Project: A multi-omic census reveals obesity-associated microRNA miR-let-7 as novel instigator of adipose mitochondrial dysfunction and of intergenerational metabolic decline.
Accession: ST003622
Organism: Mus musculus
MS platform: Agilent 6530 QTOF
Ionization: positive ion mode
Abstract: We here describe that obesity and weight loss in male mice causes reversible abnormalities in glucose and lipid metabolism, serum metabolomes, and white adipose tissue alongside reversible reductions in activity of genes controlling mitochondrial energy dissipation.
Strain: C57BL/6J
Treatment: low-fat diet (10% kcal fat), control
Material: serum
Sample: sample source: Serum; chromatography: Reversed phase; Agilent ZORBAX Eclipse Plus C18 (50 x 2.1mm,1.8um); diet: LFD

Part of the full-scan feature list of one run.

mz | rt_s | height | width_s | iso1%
342.373 | 393 | 1.0e3 | 5 | -
267.164 | 393 | 8.1e2 | 3 | -
300.214 | 393 | 7.2e2 | 2 | -
147.076 | 393 | 7.1e2 | 7 | -
305.173 | 394 | 2.0e3 | 4 | -
283.191 | 394 | 1.1e3 | 3 | -
559.231 | 394 | 9.1e2 | 2 | -
471.178 | 394 | 1.6e3 | 3 | -
309.134 | 394 | 8.9e2 | 8 | -
503.164 | 394 | 7.5e2 | 4 | -
217.109 | 394 | 9.2e2 | 6 | -
360.351 | 395 | 1.2e3 | 2 | -
351.210 | 396 | 9.8e2 | 7 | -
422.321 | 396 | 9.0e2 | 4 | -
140.068 | 396 | 1.2e3 | 7 | -
90.976 | 396 | 9.7e2 | 9 | -
852.534 | 396 | 9.2e2 | 2 | -
516.305 | 396 | 1.7e3 | 4 | 36
331.222 | 396 | 8.2e2 | 4 | -
337.223 | 397 | 7.7e2 | 3 | -
209.190 | 397 | 4.1e3 | 4 | -
191.179 | 397 | 1.2e3 | 3 | -
153.126 | 397 | 7.8e2 | 3 | -
135.118 | 397 | 7.7e2 | 4 | -
417.293 | 397 | 7.1e2 | 3 | -
121.138 | 398 | 2.1e3 | 8 | -
457.161 | 398 | 8.8e2 | 9 | -
285.144 | 398 | 8.9e2 | 2 | -
85.102 | 398 | 8.5e2 | 5 | -
503.314 | 398 | 7.4e2 | 4 | -
205.144 | 398 | 6.7e2 | 10 | -
342.370 | 398 | 7.9e2 | 10 | -
329.229 | 399 | 9.4e2 | 2 | -
409.231 | 399 | 7.9e2 | 4 | -
173.079 | 399 | 6.9e2 | 4 | -
340.357 | 399 | 1.1e3 | 11 | -
447.342 | 399 | 6.8e2 | 3 | -
269.212 | 400 | 1.2e3 | 2 | -
145.112 | 400 | 8.8e2 | 6 | -
420.475 | 400 | 8.6e2 | 3 | -
393.241 | 400 | 8.2e2 | 7 | -
147.986 | 400 | 7.3e2 | 5 | -
106.085 | 400 | 7.1e2 | 3 | -
860.610 | 400 | 1.2e3 | 10 | -
443.305 | 400 | 8.3e2 | 4 | -
455.308 | 400 | 8.3e2 | 12 | -
333.205 | 400 | 8.5e2 | 5 | -
223.987 | 400 | 7.7e2 | 5 | -
434.331 | 401 | 1.0e3 | 10 | -
508.268 | 401 | 8.2e2 | 5 | -
178.122 | 401 | 8.2e2 | 27 | -
100.186 | 401 | 7.4e2 | 4 | -
468.416 | 401 | 1.2e3 | 3 | -
521.265 | 401 | 1.1e3 | 4 | -
135.118 | 401 | 7.6e2 | 2 | -
281.246 | 401 | 6.7e2 | 6 | -
542.322 | 401 | 1.9e3 | 3 | 43
521.333 | 401 | 1.7e3 | 3 | -
468.421 | 401 | 1.5e3 | 3 | -
351.213 | 401 | 1.0e3 | 9 | -
136.047 | 401 | 8.2e2 | 2 | -
469.418 | 401 | 7.9e2 | 2 | -
409.224 | 401 | 7.1e2 | 3 | -
486.192 | 402 | 3.1e3 | 4 | 36
127.074 | 402 | 7.6e2 | 2 | -
417.299 | 402 | 7.5e2 | 3 | -
568.341 | 402 | 3.1e3 | 2 | 37
542.330 | 402 | 1.8e3 | 3 | 45
90.507 | 402 | 7.9e2 | 13 | -
486.430 | 402 | 7.7e2 | 3 | -
100.156 | 402 | 1.4e3 | 11 | -
590.318 | 402 | 1.2e3 | 2 | -
191.179 | 403 | 3.9e3 | 4 | 14
353.212 | 403 | 3.0e3 | 4 | -
297.243 | 403 | 1.8e3 | 3 | -
135.115 | 403 | 9.7e2 | 3 | -
253.215 | 403 | 7.4e2 | 4 | -
331.203 | 403 | 8.1e2 | 3 | -
136.052 | 403 | 6.7e2 | 10 | -
381.260 | 403 | 1.5e3 | 5 | -
478.296 | 403 | 1.1e3 | 2 | -
158.151 | 403 | 7.3e2 | 3 | -
271.157 | 403 | 7.1e2 | 7 | -
170.096 | 404 | 2.8e3 | 2 | -
443.301 | 404 | 9.5e2 | 9 | -
226.952 | 404 | 7.4e2 | 13 | -
337.107 | 404 | 2.8e3 | 2 | -
395.256 | 404 | 1.6e3 | 8 | -
860.601 | 404 | 1.3e3 | 2 | -
1034.749 | 404 | 1.1e3 | 5 | 82
121.171 | 404 | 1.1e3 | 3 | -
147.983 | 404 | 1.0e3 | 19 | -
100.183 | 404 | 7.7e2 | 3 | -
674.503 | 404 | 7.0e2 | 4 | -
217.105 | 405 | 1.3e3 | 10 | -
376.307 | 405 | 1.3e3 | 4 | -
275.167 | 405 | 1.2e3 | 2 | -
293.179 | 405 | 1.1e3 | 2 | -
355.260 | 405 | 8.6e2 | 4 | -
319.217 | 405 | 6.8e2 | 2 | -
121.137 | 405 | 1.9e3 | 2 | -
352.340 | 405 | 1.8e3 | 23 | -
388.393 | 405 | 9.4e2 | 2 | -
351.207 | 405 | 8.0e2 | 2 | -
566.323 | 405 | 2.8e3 | 3 | 38
323.163 | 405 | 2.4e3 | 5 | 24
285.206 | 405 | 1.8e3 | 5 | -
147.077 | 405 | 9.7e2 | 9 | -
114.067 | 406 | 1.5e3 | 26 | -
864.511 | 406 | 7.8e2 | 5 | 48
746.442 | 406 | 7.1e2 | 5 | -
360.347 | 406 | 7.0e2 | 3 | -
331.197 | 406 | 9.3e2 | 5 | -
321.239 | 406 | 9.0e2 | 6 | -
335.215 | 406 | 7.7e2 | 4 | -
751.403 | 406 | 6.7e2 | 3 | -
399.362 | 406 | 1.1e3 | 3 | -
422.327 | 406 | 7.8e2 | 9 | -
281.249 | 406 | 7.7e2 | 3 | -
481.234 | 407 | 7.3e2 | 2 | -
281.243 | 407 | 1.0e3 | 2 | -
353.237 | 407 | 8.4e2 | 2 | -
351.215 | 407 | 1.0e3 | 4 | -
363.215 | 408 | 2.3e3 | 3 | -
357.278 | 408 | 1.9e3 | 3 | -
610.309 | 408 | 1.4e3 | 3 | -
899.440 | 408 | 9.1e2 | 19 | -
447.347 | 408 | 8.6e2 | 2 | -
382.441 | 408 | 2.3e3 | 2 | 32
116.106 | 408 | 7.7e2 | 11 | -
355.266 | 408 | 7.1e2 | 2 | -
217.103 | 408 | 1.6e3 | 3 | -
386.397 | 408 | 7.9e2 | 2 | -
327.196 | 409 | 7.1e2 | 3 | -
209.155 | 409 | 2.3e3 | 2 | -
145.078 | 410 | 1.5e3 | 3 | -
333.181 | 410 | 1.1e3 | 2 | -
458.277 | 410 | 1.1e3 | 19 | -
274.183 | 410 | 9.6e2 | 2 | -
411.249 | 411 | 8.1e2 | 5 | -
481.241 | 411 | 7.5e2 | 10 | -
243.136 | 411 | 6.9e2 | 4 | -
121.140 | 411 | 1.9e3 | 19 | -
293.177 | 411 | 1.4e3 | 5 | -
319.224 | 411 | 1.1e3 | 7 | -
455.309 | 411 | 1.1e3 | 6 | -
281.247 | 411 | 7.7e2 | 4 | -
158.157 | 411 | 6.8e2 | 4 | -
355.270 | 411 | 8.1e2 | 3 | -
393.248 | 412 | 1.2e3 | 5 | -
481.230 | 412 | 7.3e2 | 2 | -
136.051 | 412 | 7.2e2 | 7 | -
275.165 | 413 | 2.4e3 | 12 | -
261.134 | 413 | 7.6e2 | 3 | -
140.067 | 413 | 7.9e2 | 11 | -
463.334 | 413 | 6.6e2 | 2 | -
480.239 | 414 | 1.5e3 | 3 | -
393.241 | 414 | 1.4e3 | 3 | -
100.184 | 414 | 8.6e2 | 21 | -
178.119 | 414 | 7.6e2 | 5 | -
145.984 | 414 | 2.5e3 | 39 | -
287.160 | 414 | 1.6e3 | 1 | -
804.482 | 414 | 1.2e3 | 6 | 57
922.551 | 414 | 9.6e2 | 5 | -
968.624 | 414 | 6.8e2 | 3 | -
124.086 | 414 | 9.1e2 | 20 | -
998.693 | 414 | 7.1e2 | 9 | -
923.541 | 414 | 6.8e2 | 8 | -
354.284 | 415 | 2.1e3 | 2 | -
623.305 | 415 | 1.8e3 | 2 | 31
443.302 | 415 | 1.5e3 | 17 | -
195.126 | 415 | 7.6e2 | 3 | -
355.279 | 415 | 6.6e2 | 2 | -
60.045 | 415 | 2.6e3 | 50 | -
340.362 | 415 | 1.3e3 | 5 | -
197.151 | 415 | 7.0e2 | 2 | -
371.256 | 415 | 6.8e2 | 5 | -
327.079 | 416 | 2.6e3 | 2 | -
393.247 | 416 | 1.4e3 | 5 | -
501.169 | 416 | 9.2e2 | 2 | -
195.123 | 416 | 7.0e2 | 5 | -
422.326 | 416 | 1.2e3 | 2 | -
353.243 | 416 | 8.5e2 | 5 | -
409.223 | 416 | 7.1e2 | 2 | -
143.957 | 416 | 7.7e2 | 3 | -
257.303 | 416 | 7.1e2 | 14 | -
122.054 | 417 | 3.4e3 | 152 | -
145.077 | 417 | 1.7e3 | 4 | -
178.123 | 417 | 7.5e2 | 7 | -
470.361 | 417 | 7.1e2 | 1 | -
476.278 | 418 | 7.1e2 | 2 | -
454.291 | 418 | 1.6e3 | 3 | -
114.067 | 418 | 1.5e3 | 31 | -
100.156 | 418 | 1.5e3 | 18 | -
518.324 | 418 | 2.5e3 | 4 | 34
454.300 | 418 | 1.1e3 | 4 | -
319.226 | 419 | 1.3e3 | 8 | -
261.134 | 419 | 8.4e2 | 5 | -
452.517 | 419 | 2.5e3 | 2 | 39
455.307 | 419 | 9.5e2 | 3 | -
